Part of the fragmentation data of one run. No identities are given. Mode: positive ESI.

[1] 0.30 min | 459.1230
112.897;8  164.929;14  180.903;24  186.912;6  193.032;4  196.876;11  202.885;10  208.015;6
212.848;6  218.861;13  233.069;17  249.043;100  250.047;10  251.041;10  260.844;7  276.815;5
288.862;9  294.059;5  304.836;11  306.872;13  328.843;7  393.171;5

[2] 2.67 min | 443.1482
117.071;6  127.083;9  128.068;7  182.129;7  199.141;9  226.111;6  229.248;7  232.908;6
233.067;100  233.114;11  234.071;7  245.129;7  251.081;7  266.113;9  299.115;8  303.054;7
313.145;11  338.146;7  340.112;8  399.944;10  408.179;6  426.008;13

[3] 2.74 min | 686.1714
127.089;12  187.109;13  203.122;11  276.991;10  324.055;13  371.216;10  375.144;13  401.006;12
438.243;11  461.062;23  462.074;11  462.130;16  474.085;10  475.122;12  476.091;100  476.165;19
477.096;14  478.100;15  511.252;13  539.429;11  552.097;14  553.293;10

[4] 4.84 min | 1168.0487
161.024;8  181.017;8  185.078;10  247.049;100  247.090;7  248.049;14  260.799;11  288.053;10
537.303;7  691.986;8  695.012;7  699.905;7  749.988;8  816.878;8  877.787;7  943.987;19
944.103;7  944.633;7  961.774;8  985.080;7  1021.643;8  1058.781;7

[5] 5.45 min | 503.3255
128.145;8  159.063;7  193.037;7  203.941;6  211.008;7  214.921;7  219.079;7  228.052;7
242.154;19  244.170;100  244.219;8  245.177;24  246.176;8  260.055;9  260.109;9  260.164;96
261.166;24  285.186;8  320.237;7  343.965;7  355.166;8  367.263;7

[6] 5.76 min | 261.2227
116.050;19  135.121;16  159.067;54  160.071;25  160.185;8  162.055;23  162.204;13  164.111;14
172.076;36  173.080;14  175.060;20  186.113;21  187.093;20  188.111;21  190.167;18  197.007;16
205.087;21  227.923;19  232.177;19  242.277;16  259.185;100

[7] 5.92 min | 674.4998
82.076;9  115.074;9  117.089;17  175.131;9  233.175;10  255.160;8  260.161;24  274.182;8
294.137;9  317.206;14  325.222;9  336.193;8  341.207;83  342.210;31  343.203;9  359.219;100
360.220;22  360.268;9  361.230;8  419.244;8  437.207;10  576.227;9

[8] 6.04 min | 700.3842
184.071;5  286.180;100  287.183;28  288.192;5  288.288;4  437.190;16  438.196;5

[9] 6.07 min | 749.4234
104.043;3  119.085;6  135.080;5  225.256;3  281.134;4  335.222;7  415.207;13  416.218;11
417.215;5  437.194;100  437.311;4  438.199;29  439.203;8  487.071;3  605.548;5

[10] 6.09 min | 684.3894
268.170;51  269.173;9  270.185;100  271.188;23  272.189;3  437.195;7  438.195;3

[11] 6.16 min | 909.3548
86.091;9  140.068;9  337.271;10  344.278;9  363.285;9  437.197;100  437.257;16  438.199;38
439.206;14  440.843;9  447.174;13  459.190;9  491.138;24  492.275;10  493.225;10  495.154;28
496.242;15  496.292;10  497.147;12  499.156;30  750.151;14  787.384;9

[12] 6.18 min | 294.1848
81.071;10  107.104;12  117.052;9  117.071;9  124.066;9  146.060;11  159.066;16  160.080;11
168.080;13  170.057;11  172.073;24  183.069;10  184.076;100  184.114;12  185.085;36  186.083;14
202.109;10  210.093;11  224.113;10  225.106;10  228.136;13  236.107;13

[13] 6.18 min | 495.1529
84.076;10  98.970;10  124.989;11  141.002;9  167.987;15  175.128;13  184.073;12  185.991;12
186.020;10  223.001;11  303.125;11  337.788;11  357.199;10  391.151;11  392.068;12  401.989;11
437.196;100  438.199;25  441.048;10  443.280;11  453.187;15  469.276;10

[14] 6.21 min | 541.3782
184.071;3  270.185;100  271.189;23  272.202;53  273.204;12

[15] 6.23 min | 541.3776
270.186;100  271.188;24  272.200;65  273.204;11

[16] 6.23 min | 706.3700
184.074;26  185.076;4  288.198;15  289.201;4  437.194;100  437.258;4  437.873;3  438.197;30
439.201;6

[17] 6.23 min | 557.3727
76.980;4  141.070;4  171.824;5  172.072;6  256.025;6  270.002;6  270.054;5  270.186;100
271.187;30  272.200;84  273.204;17  284.199;13  285.202;8  286.179;18  287.182;10  288.196;83
289.202;20  310.175;5  341.172;5  437.197;7  490.195;6  511.148;6

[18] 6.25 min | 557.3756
184.073;4  185.110;3  270.075;4  270.186;100  271.188;17  272.200;65  272.236;5  273.204;18
274.203;5  284.199;9  285.203;4  286.184;4  287.185;3  288.196;91  288.236;5  289.197;26
437.191;5

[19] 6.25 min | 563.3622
114.041;12  167.997;11  200.135;11  240.245;12  272.200;100  273.206;40  274.201;21  281.008;11
288.196;40  288.249;13  289.203;46  290.202;29  291.199;34  292.166;72  293.171;15  294.181;77
295.186;16  324.903;12  339.760;11  415.844;11  420.038;12  437.193;17

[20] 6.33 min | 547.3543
105.906;8  178.961;5  184.033;5  246.079;6  260.169;7  260.199;8  270.188;10  272.203;34
273.202;12  274.211;6  286.187;6  288.195;100  289.201;10  311.125;8  311.971;6  340.222;6
357.056;5  368.250;6  369.200;6  381.054;6  437.224;9  489.148;5

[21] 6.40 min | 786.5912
61.014;9  157.108;9  167.974;11  184.072;100  185.079;22  263.160;11  339.298;15  339.328;9
379.155;10  431.151;9  438.188;10  439.092;8  475.051;13  486.247;9  491.080;13  498.837;9
550.776;10  604.377;9  605.538;25  605.573;26  606.566;13  653.125;10

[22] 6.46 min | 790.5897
117.089;56  120.966;12  124.998;12  135.121;13  153.169;12  161.092;14  175.131;18  176.132;13
184.075;100  185.075;22  233.179;26  288.934;12  291.217;34  334.955;13  346.058;13  355.304;15
391.037;13  603.545;18  603.790;13  605.551;26  606.559;42  607.563;13

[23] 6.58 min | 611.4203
93.047;3  135.005;4  154.078;3  159.065;4  162.078;4  185.086;3  200.105;4  272.933;4
296.204;18  297.200;5  298.155;4  298.217;100  298.254;4  299.221;13  300.218;3  314.213;62
314.275;3  315.216;16  316.218;7  316.320;11  371.163;4  498.257;8

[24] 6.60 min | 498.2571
123.117;14  124.937;11  124.995;12  127.002;10  142.944;13  155.007;11  167.978;18  184.074;100
185.084;10  190.013;13  191.188;11  198.076;12  212.121;11  245.150;13  314.285;12  337.178;12
351.262;11  437.244;11  455.351;11  478.319;10  480.251;12  498.260;13

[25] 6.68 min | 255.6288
67.074;15  96.086;19  104.049;16  112.984;15  120.087;16  121.054;17  135.118;18  136.927;17
140.068;15  149.946;15  159.078;15  160.070;18  166.042;15  172.093;19  175.062;54  186.056;100
186.102;16  188.067;17  189.075;26  189.099;20  200.067;15  202.084;70

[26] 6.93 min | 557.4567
125.094;9  145.103;7  167.102;8  176.106;7  183.115;8  186.145;7  219.206;11  227.140;8
259.100;7  260.163;100  261.166;18  262.171;10  277.215;8  286.180;10  290.233;8  317.295;7
334.210;7  375.320;10  417.362;7  456.396;8  540.449;9  557.462;10

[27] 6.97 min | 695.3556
125.069;14  251.055;14  274.057;16  319.221;14  341.260;15  341.345;14  354.151;14  354.219;16
365.299;15  367.236;13  394.993;15  395.159;17  397.292;14  497.218;13  525.231;100  525.991;14
526.168;13  526.232;19  526.305;15  527.272;14  528.218;15  610.113;13

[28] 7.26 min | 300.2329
119.084;10  123.118;9  130.062;10  132.049;13  157.093;11  158.066;10  159.067;46  160.074;16
172.074;46  174.049;11  174.093;13  176.117;10  184.076;46  184.135;10  185.081;35  189.074;10
198.093;10  199.099;9  267.119;11  279.218;10  298.220;18  300.232;100

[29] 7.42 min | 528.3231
88.984;8  124.998;7  153.125;8  169.051;8  170.051;7  177.854;9  184.071;21  185.078;10
187.049;7  188.057;7  211.130;61  212.132;12  223.119;8  234.186;8  260.163;7  279.246;7
342.306;7  357.190;52  358.194;21  381.261;100  382.264;23  528.324;54

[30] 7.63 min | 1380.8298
147.066;8  184.076;10  218.184;13  258.100;7  387.309;23  388.315;17  534.371;9  633.338;7
642.722;6  697.477;7  701.408;100  701.474;8  702.411;32  703.413;10  703.469;6  703.578;7
704.600;15  724.502;6  728.580;6  755.539;7  781.560;7  782.560;8

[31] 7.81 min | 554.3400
121.102;11  137.131;11  138.927;9  169.048;36  187.057;13  188.782;10  209.083;15  211.130;84
212.133;16  213.135;12  241.828;9  260.165;15  280.126;10  357.184;54  358.192;15  360.200;11
407.277;100  408.275;32  409.292;14  449.289;11  530.541;11  554.337;72

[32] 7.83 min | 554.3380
105.073;13  142.937;10  158.965;11  169.040;11  171.116;11  187.060;17  211.130;82  212.130;19
213.132;11  219.144;11  229.146;12  237.134;12  288.188;12  296.145;14  351.243;10  357.190;100
358.193;11  407.277;73  408.278;23  549.489;10  552.372;11  554.336;76

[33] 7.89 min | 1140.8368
403.233;9  487.216;10  513.916;9  578.625;8  579.531;14  611.744;8  673.707;8  715.424;9
723.496;11  724.491;11  778.524;8  780.548;51  780.645;8  781.550;20  781.626;14  782.570;100
782.670;9  783.502;15  783.565;59  784.493;11  784.569;18  1026.967;8

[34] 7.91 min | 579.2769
85.025;12  119.085;13  121.102;14  147.114;12  195.119;13  222.099;12  233.114;15  234.113;12
282.136;17  293.213;15  311.318;12  316.368;16  321.238;12  332.225;13  379.176;19  380.162;14
381.175;15  405.180;15  415.302;12  561.269;14  577.444;12  579.275;100

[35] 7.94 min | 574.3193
85.025;11  91.052;12  115.054;12  119.019;14  119.084;100  120.090;12  129.051;25  161.060;13
171.049;12  173.093;13  177.083;12  184.076;12  212.767;12  215.125;12  233.029;12  241.124;12
269.121;12  272.139;12  317.298;14  332.312;14  372.228;11  379.168;20

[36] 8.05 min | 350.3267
63.047;14  79.059;14  95.072;15  95.092;15  107.084;34  124.998;19  127.049;14  130.069;13
136.056;14  154.061;18  159.066;67  160.075;22  172.076;100  172.106;15  173.084;21  186.020;15
186.090;17  198.093;13  228.139;13  264.269;26  265.102;14  312.203;20

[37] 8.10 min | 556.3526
84.078;6  87.040;7  101.055;8  129.865;9  153.122;6  155.012;8  161.130;7  169.046;24
187.057;11  211.130;42  239.162;20  276.092;7  297.166;7  310.333;8  357.190;64  358.193;14
367.156;6  385.219;11  386.223;8  409.293;100  410.296;43  556.353;36

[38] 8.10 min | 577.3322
104.993;13  110.067;12  149.024;26  173.090;14  201.126;11  207.073;13  233.107;11  242.283;12
243.132;13  266.145;13  270.276;10  275.112;11  299.937;12  310.172;13  324.298;11  377.879;11
379.170;100  380.177;30  405.816;12  407.200;46  408.203;21  577.331;25

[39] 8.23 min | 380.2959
79.052;5  83.070;6  159.067;20  160.074;5  170.132;6  172.077;37  173.079;10  186.090;16
190.839;5  210.131;6  215.131;5  228.135;9  242.154;7  270.189;6  275.145;5  282.186;9
296.204;7  305.867;6  315.214;6  318.298;5  322.225;7  380.296;100

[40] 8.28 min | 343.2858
109.074;23  151.110;17  159.068;21  170.093;15  174.136;17  175.060;16  177.157;18  184.071;50
188.095;18  189.078;16  223.117;19  256.127;14  260.237;16  264.272;32  265.271;16  276.693;16
288.192;20  297.162;18  315.263;14  341.230;31  341.274;23  343.282;100

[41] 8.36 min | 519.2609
86.093;10  124.120;8  188.089;11  206.893;7  234.068;10  251.043;8  251.090;13  253.177;8
260.172;14  274.762;7  280.123;10  312.312;8  323.268;7  338.051;10  363.175;8  373.264;8
375.225;10  377.991;7  380.329;8  427.252;10  516.456;13  519.258;100

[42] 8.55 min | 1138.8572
184.072;11  333.937;9  549.210;8  633.648;9  649.625;8  723.480;17  724.493;11  752.561;17
753.588;13  756.554;27  757.550;8  761.562;11  780.556;21  781.562;18  782.565;100  783.570;45
783.652;13  784.569;18  785.565;10  838.351;9  851.531;9  966.569;10

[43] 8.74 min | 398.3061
86.093;11  106.060;11  120.043;11  140.104;10  158.065;11  159.067;39  160.072;11  163.064;13
172.072;12  173.085;12  186.091;15  212.106;12  238.102;10  256.167;14  264.264;17  305.183;9
310.169;10  311.302;9  314.215;9  352.254;10  380.301;10  398.307;100

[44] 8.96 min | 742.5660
109.098;9  137.131;4  146.981;26  184.073;100  306.281;6  339.284;4  341.312;6  537.525;11
538.529;7  539.516;5  559.469;4  560.484;6  601.514;14  603.534;39  604.536;11  605.553;31
683.497;18  684.503;7  705.595;4  725.508;5  740.534;5  742.571;14

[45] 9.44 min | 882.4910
283.018;18  284.049;18  284.984;14  293.044;16  305.981;100  324.864;13  351.262;14  464.243;14
524.210;13  546.167;14  552.546;14  561.257;15  603.530;60  603.648;14  605.558;45  606.550;15
780.511;15  801.538;14  812.555;13  879.502;13  880.737;21  882.500;41

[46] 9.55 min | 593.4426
124.081;29  133.085;100  134.092;32  135.091;27  144.077;31  146.095;54  155.101;27  175.092;49
177.112;51  178.114;36  188.102;32  221.140;52  232.131;30  243.145;27  250.171;27  261.184;27
283.178;37  327.329;28  353.211;39  371.273;32  536.473;32  591.461;27

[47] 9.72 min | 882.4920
179.086;15  184.070;19  282.006;13  284.000;15  305.982;100  306.986;41  307.978;14  338.278;13
349.272;12  548.223;13  603.532;26  604.531;14  605.548;23  607.571;13  719.514;12  737.460;18
760.542;13  810.596;14  878.076;13  880.467;26  880.752;12  882.483;41

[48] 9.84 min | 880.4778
120.106;12  184.072;72  265.980;17  268.005;17  269.999;13  284.005;15  284.996;20  305.980;100
306.026;18  306.986;24  510.129;11  529.228;13  564.237;13  575.493;12  576.512;15  577.519;26
595.938;12  722.476;11  759.569;12  811.612;13  878.605;11  880.473;30

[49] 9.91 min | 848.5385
124.994;12  146.979;26  184.072;100  185.075;15  277.209;13  283.997;23  323.007;14  323.336;12
358.975;14  564.279;13  597.468;23  599.607;14  605.541;12  619.517;12  661.610;28  662.631;12
721.479;23  722.481;22  723.481;15  780.541;22  781.553;39  782.557;57

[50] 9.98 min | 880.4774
184.074;19  248.896;8  262.944;8  284.001;9  285.006;13  285.995;9  286.197;9  294.202;11
305.982;100  306.984;16  315.241;9  361.140;10  576.506;9  577.519;11  603.540;18  604.527;9
605.539;22  606.407;9  636.248;9  761.608;12  810.603;18  880.469;18

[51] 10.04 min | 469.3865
123.043;11  144.101;8  164.162;9  178.068;10  181.159;13  185.181;11  201.143;9  202.111;14
207.130;9  248.000;10  283.262;11  289.140;9  311.114;9  336.791;11  340.199;9  365.284;12
427.214;9  428.308;9  432.411;9  441.302;9  450.507;10  469.389;100

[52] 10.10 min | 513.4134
149.134;11  186.164;6  228.238;7  235.206;11  254.183;7  256.268;9  260.166;6  273.265;5
282.279;9  283.270;8  284.256;6  286.180;5  316.297;6  319.792;7  355.848;6  357.285;5
374.205;9  457.304;5  473.285;6  481.249;8  510.494;8  513.414;100

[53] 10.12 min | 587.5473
90.980;12  120.966;10  133.099;15  148.930;16  213.158;12  230.028;10  233.025;9  281.271;10
282.269;9  311.300;11  323.293;11  345.208;9  423.394;10  425.410;13  426.389;10  428.320;9
429.349;9  445.291;14  475.462;12  584.607;18  585.612;10  587.548;100

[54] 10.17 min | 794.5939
49.023;15  101.075;13  120.964;16  135.121;15  137.111;16  146.982;26  164.007;16  184.073;100
185.075;15  206.156;14  442.226;13  491.296;15  508.294;15  519.269;13  605.550;30  606.554;28
607.570;16  611.530;15  652.542;14  654.540;26  771.479;15  781.553;14

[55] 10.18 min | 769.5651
137.106;9  148.119;9  164.005;9  184.074;100  185.124;10  282.146;9  345.242;10  361.292;9
577.515;11  625.522;11  627.539;34  628.542;34  629.547;13  630.563;9  721.487;9  722.489;9
730.497;8  758.567;29  759.581;9  760.590;10  766.549;23  767.563;13

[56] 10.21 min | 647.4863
100.081;15  111.116;12  132.109;11  157.121;12  184.071;12  227.131;12  253.278;10  262.251;15
264.276;11  335.223;16  336.222;10  359.213;11  360.359;11  391.262;10  408.400;15  413.352;10
543.435;12  592.493;12  619.617;12  644.603;15  645.614;17  647.485;100

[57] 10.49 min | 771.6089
98.082;8  107.087;8  117.067;7  117.087;7  119.085;8  164.013;8  184.073;100  185.075;10
187.172;7  195.005;9  307.301;7  341.310;8  515.376;10  599.501;13  627.531;29  628.541;16
629.542;13  630.556;17  710.512;7  726.517;9  768.639;8  771.605;38

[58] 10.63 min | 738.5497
87.046;10  101.073;12  129.100;12  131.089;10  164.009;12  184.073;88  186.073;13  213.216;10
288.201;10  332.090;11  337.283;11  441.239;10  484.337;12  596.951;10  599.501;11  614.465;11
695.309;13  697.498;11  697.602;10  735.448;13  736.451;16  738.546;100

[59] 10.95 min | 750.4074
101.072;7  147.133;7  184.076;27  233.172;8  337.279;6  361.275;18  388.283;10  463.207;8
463.297;7  479.381;6  570.530;6  574.544;10  605.558;8  607.560;14  608.558;7  630.530;7
709.380;100  710.382;43  711.383;42  712.385;19  713.389;8  748.508;8

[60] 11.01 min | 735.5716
86.094;10  113.137;9  130.096;10  131.039;9  132.930;10  159.100;9  159.135;9  184.073;100
185.079;18  221.232;9  225.221;9  252.061;11  260.160;17  283.255;9  288.200;9  297.138;10
339.291;10  429.251;12  591.529;9  592.499;14  620.576;9  731.673;9

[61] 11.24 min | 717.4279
99.115;11  109.118;16  110.067;13  137.134;14  139.050;12  151.110;12  165.093;11  178.127;12
184.072;27  264.265;11  316.216;10  336.985;11  363.170;13  364.169;11  366.178;11  441.217;12
460.389;12  497.281;100  498.286;26  556.516;12  575.504;11  717.431;28

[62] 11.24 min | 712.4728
100.083;14  109.103;15  137.092;17  151.110;15  175.153;15  177.163;19  190.176;15  193.160;24
194.163;25  221.154;22  289.134;15  361.983;15  363.173;100  364.173;14  419.242;33  420.235;45
460.278;22  475.288;38  476.303;14  476.333;17  497.281;24  603.386;15

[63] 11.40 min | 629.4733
101.073;16  102.049;14  107.090;15  114.062;12  152.125;12  163.000;14  226.948;16  233.080;12
236.974;12  263.237;11  275.223;14  277.222;11  317.210;41  337.963;12  339.279;14  356.069;12
361.022;11  362.345;12  394.981;11  543.526;11  600.541;11  629.477;100

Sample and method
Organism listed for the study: Homo sapiens
Instrument: maXis
Preparation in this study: Sputum-derived communities cultured in tubes, sectioned by depth, extracted with solvent; LC-MS/MS on a Bruker maXis.
Sample: material: sputum culture section
Project: 3D WinCF Tubes
